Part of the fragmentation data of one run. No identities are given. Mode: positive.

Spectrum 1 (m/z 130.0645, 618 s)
strong (>30%): 84.0857 102.1117
medium (5-30%): 74.0701 85.0433 86.0495 87.0790 98.1282 99.1249 112.0966

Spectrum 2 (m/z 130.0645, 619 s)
strong (>30%): 84.0837
medium (5-30%): 74.0761 85.0163 85.9952 86.9867 98.1271 99.1042 102.1390 112.1071 113.0567

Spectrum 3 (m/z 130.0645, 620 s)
strong (>30%): 84.0833
medium (5-30%): 74.0394 86.0735 87.0040 112.0686

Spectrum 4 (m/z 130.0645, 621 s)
strong (>30%): 84.0810
medium (5-30%): 85.0899 85.9984 86.9757 98.0838 102.1149 112.1415 113.1044
weak (<5%): 97.0823 99.0575 103.0565

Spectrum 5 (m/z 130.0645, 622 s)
strong (>30%): 84.0957
medium (5-30%): 74.0601 85.1037 86.9926 88.0720 98.0736 102.0919 112.0656 113.0846
weak (<5%): 100.1244

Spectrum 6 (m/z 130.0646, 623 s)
strong (>30%): 84.0788
medium (5-30%): 74.0515 85.1022 86.0655 86.9870 88.0760 102.1114 112.1459 113.1278
weak (<5%): 70.0403 99.0670 103.0752

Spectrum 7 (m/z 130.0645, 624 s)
strong (>30%): 84.1116 102.1077
medium (5-30%): 74.0811 86.0893 87.0217 88.0771 98.1170
weak (<5%): 103.1418

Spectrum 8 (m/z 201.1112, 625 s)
strong (>30%): 129.0836 183.1260
medium (5-30%): 111.1277 147.1361 169.1075 173.0929
weak (<5%): 145.1776 155.1204 157.0882 159.1450 171.1315 174.1385 184.1689

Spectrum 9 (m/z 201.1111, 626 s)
strong (>30%): 129.0786 183.1285
medium (5-30%): 111.1173 147.1032 169.0827 173.0977
weak (<5%): 155.1052 157.1194 159.1313 165.1347 171.0086 174.0768 184.2269

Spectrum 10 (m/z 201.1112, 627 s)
strong (>30%): 129.0781 183.1296
medium (5-30%): 111.1007 147.1254 169.0938
weak (<5%): 153.1852 155.1184 157.0642 159.1621 171.0467 173.1024 174.1503 184.1180

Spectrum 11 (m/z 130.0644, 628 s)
strong (>30%): 84.0739
medium (5-30%): 86.0716 86.9792 103.1167 112.1256

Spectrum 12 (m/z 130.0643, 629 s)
strong (>30%): 84.1207 102.1279
medium (5-30%): 85.0676 86.1230 86.9877 88.1135 112.0976 113.1329

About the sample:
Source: Homo sapiens
Instrument: LTQ Orbitrap Velos (Thermo Scientific)
Material: maternal plasma
Dataset: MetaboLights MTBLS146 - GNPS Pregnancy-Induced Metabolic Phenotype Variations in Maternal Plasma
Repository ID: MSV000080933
